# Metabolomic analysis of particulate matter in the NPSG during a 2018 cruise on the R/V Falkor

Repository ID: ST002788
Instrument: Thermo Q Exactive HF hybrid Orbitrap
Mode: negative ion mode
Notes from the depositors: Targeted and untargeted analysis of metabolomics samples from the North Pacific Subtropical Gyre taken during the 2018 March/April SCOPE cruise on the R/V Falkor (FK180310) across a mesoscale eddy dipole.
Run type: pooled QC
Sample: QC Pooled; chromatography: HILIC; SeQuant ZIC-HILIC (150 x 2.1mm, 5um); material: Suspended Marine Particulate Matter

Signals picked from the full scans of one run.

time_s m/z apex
613 106.040 7.0e6
613 83.024 1.3e6
613 132.056 1.3e6
613 109.040 1.2e6
613 91.029 9.5e5
613 145.051 8.5e5
625 61.000 9.0e5
627 255.233 1.0e6
629 61.987 3.5e6
629 98.966 1.6e6
633 94.980 4.7e6
641 61.987 3.0e6
644 60.983 9.8e5
650 98.966 1.5e6
650 83.024 1.2e6
650 351.042 7.3e5
651 132.983 2.4e6
651 146.045 1.6e6
652 60.983 8.8e5
652 161.045 7.6e5
654 61.001 1.0e6
655 212.075 9.1e6
656 61.987 3.1e6
657 60.983 8.9e5
661 353.150 1.8e6
664 76.990 1.3e6
666 213.078 9.1e5
668 106.040 4.6e6
668 156.012 2.4e6
668 109.040 1.5e6
668 83.024 1.5e6
670 61.987 3.1e6
671 98.966 1.4e6
673 248.974 2.8e7
673 60.983 1.0e6
675 107.035 1.8e6
675 132.056 1.1e6
679 74.993 8.7e6
680 76.990 1.4e6
686 121.043 1.5e6
692 121.043 2.5e6
692 60.983 9.1e5
694 117.018 1.3e6
695 61.987 2.6e6
697 60.967 8.4e5
699 121.043 1.5e6
702 107.035 1.6e6
703 60.983 8.7e5
704 121.043 1.1e6
705 147.029 1.6e6
708 140.965 2.0e6
708 100.985 1.6e6
708 80.011 9.3e5
711 60.983 9.6e5
711 148.961 1.0e6
715 75.993 1.4e6
717 134.981 7.5e5
719 61.001 1.0e6
721 106.040 4.6e6
721 83.024 1.1e6
721 132.056 9.3e5
721 60.983 9.2e5
729 109.040 1.2e6
730 107.035 1.7e6
731 60.983 1.0e6
738 103.003 8.5e5
741 75.993 1.2e6
742 106.040 4.8e6
742 83.024 1.1e6
743 60.983 1.0e6
744 96.969 2.0e6
756 61.987 2.0e6
758 96.969 1.7e6
758 60.983 9.6e5
761 96.959 1.5e6
763 90.970 3.9e6
765 140.965 1.6e6
765 100.985 1.2e6
766 96.959 2.1e6
769 96.969 1.9e6
773 76.990 1.3e6
777 118.941 1.8e6
777 171.991 1.1e6
778 136.939 1.0e7
779 60.992 5.7e8
779 106.040 4.5e6
779 118.941 3.4e6
779 96.714 8.0e5
780 232.874 1.8e6
782 174.937 1.3e6
787 106.040 6.2e6
787 83.024 1.8e6
787 505.857 1.4e6
787 217.897 1.1e6
787 532.769 1.9e6
787 510.800 1.3e6
787 642.821 1.2e6
788 96.959 1.7e9
788 194.927 2.6e8
788 196.923 2.3e7
788 97.958 1.3e7
788 79.956 1.0e7
788 330.842 7.5e6
788 315.865 5.6e6
788 412.832 3.3e6
788 176.916 3.0e6
788 390.863 1.3e6
788 625.794 1.3e6
788 332.838 1.2e6
788 140.977 9.3e5
788 318.858 9.2e5
788 548.747 8.9e5
788 620.851 8.3e5
788 294.891 7.7e5
789 195.927 4.0e6
789 317.861 1.0e6
790 96.942 2.5e6
791 527.826 8.2e5
792 314.865 3.8e7
792 316.861 9.3e6
792 292.895 5.5e6
792 196.931 4.1e6
792 96.714 1.8e6
792 407.890 1.0e6
792 534.766 9.9e5
794 252.874 9.9e5
794 428.810 9.3e5
795 97.205 1.9e6
795 95.951 9.5e5
795 195.931 8.3e5
795 81.952 7.3e5
799 216.909 2.0e7
799 434.814 2.2e6
800 106.040 5.8e6
800 176.997 1.2e6
803 218.894 1.5e6
804 98.966 1.8e6
808 61.987 3.5e6
808 66.009 3.1e6
808 218.905 1.8e6
808 336.859 1.7e6
808 336.847 8.9e5
809 96.909 1.0e6
810 216.897 7.5e6
810 60.983 1.1e6
812 96.977 1.1e6
812 96.714 8.0e5
813 60.008 1.5e6
815 65.013 7.9e5
817 154.905 1.3e6
818 96.968 3.3e6
820 97.958 3.9e6
821 74.993 3.0e6
822 138.937 1.4e6
823 106.040 7.0e6
824 152.917 2.4e6
825 90.970 1.7e6
825 60.967 9.6e5
825 137.940 1.4e6
827 106.040 7.6e6
827 83.024 2.1e6
827 132.056 1.4e6
827 145.051 1.1e6
827 91.029 1.1e6
827 68.013 9.8e5
827 92.024 8.8e5
827 66.009 8.7e5
827 148.051 7.5e5
828 107.035 3.2e6
828 109.040 2.0e6
828 65.013 8.7e5
830 136.939 1.0e7
830 61.017 8.0e5
832 61.001 1.1e6
839 118.941 1.0e7
839 216.909 3.4e6
839 107.035 2.6e6
839 83.024 1.9e6
839 109.040 1.8e6
839 176.932 1.5e6
839 66.009 1.3e6
839 145.051 1.1e6
839 100.985 8.2e5
843 94.980 2.1e6
844 60.983 1.1e6
844 98.966 8.9e5
849 107.035 2.0e6
849 140.965 8.5e5
849 145.051 8.3e5
849 66.009 7.5e5
856 61.987 1.6e6
863 60.983 1.0e6
864 76.990 1.2e6
865 145.051 1.2e6
869 109.040 2.2e6
869 132.983 1.7e6
869 65.013 1.0e6
869 68.013 9.5e5
878 94.980 2.1e6
879 61.001 8.4e5
887 140.965 1.3e6
892 106.040 7.9e6
892 83.024 2.2e6
892 109.040 2.2e6
892 145.051 1.3e6
892 91.029 1.2e6
892 65.013 1.0e6
892 68.013 9.3e5
892 136.051 8.4e5
892 148.051 8.1e5
892 122.035 7.8e5
893 107.035 2.7e6
893 118.941 2.7e6
893 100.985 2.0e6
893 140.965 1.9e6
893 66.009 1.4e6
893 132.056 1.3e6
893 80.011 9.2e5
893 60.983 9.1e5
893 92.024 7.5e5
893 131.035 7.5e5
901 132.983 1.9e6
905 107.035 2.1e6
910 60.983 1.0e6
913 61.001 1.1e6
916 60.983 1.0e6
919 118.941 1.5e6
930 60.983 9.9e5
933 132.983 1.8e6
935 76.990 1.3e6
945 106.040 7.1e6
945 107.035 2.3e6
945 109.040 2.1e6
945 91.029 1.1e6
945 145.051 1.0e6
945 65.013 8.2e5
946 60.983 9.7e5
949 83.024 2.3e6
949 66.009 9.7e5
949 148.051 8.8e5
949 68.013 8.6e5
949 92.024 8.3e5
950 132.056 1.4e6
951 61.001 1.1e6
954 116.928 1.3e6
954 60.983 1.0e6
972 75.993 1.2e6
978 145.051 1.0e6
978 65.013 8.5e5
980 94.980 1.8e6
982 76.990 1.3e6
982 60.983 9.8e5
986 106.040 5.8e6
986 107.035 2.3e6
992 148.961 1.0e6
1000 83.024 2.7e6
1000 109.040 2.5e6
1000 68.013 1.2e6
1000 92.024 1.1e6
1000 65.013 9.9e5
1000 66.009 8.6e5
1005 60.983 1.0e6
1007 94.979 1.7e6
1016 94.980 1.7e6
1017 65.013 1.2e6
1017 60.983 1.0e6
1017 122.035 7.6e5
1017 131.035 7.4e5
1025 100.985 1.5e6
1025 66.009 7.7e5
1031 60.983 1.1e6
1035 60.983 1.0e6
1038 74.993 8.5e6
1039 132.983 2.1e6
1042 60.983 9.2e5
1044 94.980 1.7e6
1047 106.040 9.2e6
1047 107.035 3.6e6
1047 131.036 1.1e6
1047 118.040 1.0e6
1047 130.040 8.7e5
1047 157.051 8.2e5
1047 163.062 8.1e5
1047 105.045 7.4e5
1048 60.983 1.0e6
1051 136.051 9.5e5
1055 60.983 9.4e5
1059 145.051 1.7e6
1059 65.013 1.4e6
1059 122.035 1.0e6
1059 66.009 9.4e5
1059 134.035 8.4e5
1059 108.019 7.6e5
1066 61.001 1.1e6
1069 109.040 3.0e6
1069 60.983 9.0e5
1075 96.969 1.2e6
1079 60.983 8.9e5
1087 83.024 2.6e6
1087 68.013 1.3e6
1087 65.013 1.1e6
1087 92.024 9.8e5
1087 82.029 9.5e5
1090 76.990 1.4e6
1091 60.983 1.0e6
1091 134.035 7.3e5
1094 107.035 2.2e6
1097 94.980 1.7e6
1101 109.040 2.7e6
1103 94.980 1.5e6
1104 60.983 1.0e6
1108 60.983 9.3e5
1108 68.013 9.0e5
1111 94.980 1.5e6
1112 132.983 2.1e6
1112 60.983 8.2e5
1121 62.996 6.1e6
1121 61.001 1.1e6
1124 94.980 1.5e6
1125 60.983 1.1e6
1125 132.983 1.9e6
1126 109.040 2.6e6
1126 145.051 1.1e6
1126 122.035 7.4e5
1127 91.029 1.4e6
1127 96.969 8.7e5
1135 94.980 1.4e6
1138 132.983 1.9e6
1143 60.983 8.5e5
1146 94.979 1.4e6
1147 109.040 2.5e6
1154 94.980 1.4e6
1159 90.970 4.4e6
1163 94.980 1.4e6
1163 118.040 8.7e5
1165 135.944 8.1e5
1168 132.056 1.7e6
1178 94.980 1.4e6
1178 136.051 8.9e5
1180 60.983 1.1e6
1186 76.990 1.1e6
1188 122.035 9.9e5
1188 134.035 9.0e5
1190 60.983 9.8e5
1191 140.965 3.3e6
1194 156.942 1.3e6
1194 222.915 1.3e6
1196 262.908 1.1e6
1198 61.995 8.7e6
1198 180.958 5.5e6
1198 246.930 4.9e6
1199 312.902 2.4e6
1201 328.880 9.9e5
1202 286.923 1.9e6
1202 94.979 1.2e6
1202 394.851 7.7e5
1203 352.895 2.1e6
1203 60.967 1.0e6
1205 250.921 1.7e6
1206 60.983 1.1e6
1207 84.990 1.1e6
1208 337.390 8.8e5
1208 291.896 8.8e5
1210 180.926 7.5e5
1213 109.040 2.8e6
1213 107.035 2.6e6
1213 82.029 7.7e5
1214 378.874 1.1e6
1216 60.967 8.3e5
1218 418.867 2.3e6
1218 283.906 1.5e6
1220 409.868 3.0e6
1221 61.001 9.8e5
1222 66.009 7.7e5
1223 91.029 1.4e6
1223 60.983 1.2e6
1223 145.051 1.2e6
1223 148.051 1.0e6
1223 131.035 9.5e5
1223 163.062 8.4e5
1224 336.889 3.0e6
1224 357.386 7.5e5
1225 303.903 3.1e6
1225 462.850 2.0e6
1225 515.832 1.8e6
1225 442.852 1.5e6
1225 410.867 8.0e5
1226 356.885 3.9e6
1227 389.872 2.9e6
1227 548.817 1.7e6
1227 344.878 1.0e6
1228 524.831 1.3e6
1232 417.857 9.3e5
1235 145.983 1.4e6
1235 397.860 9.7e5
1236 311.892 7.7e5
1239 364.874 9.6e5
1240 350.871 3.4e6
1240 568.812 1.3e6
1241 336.901 1.3e6
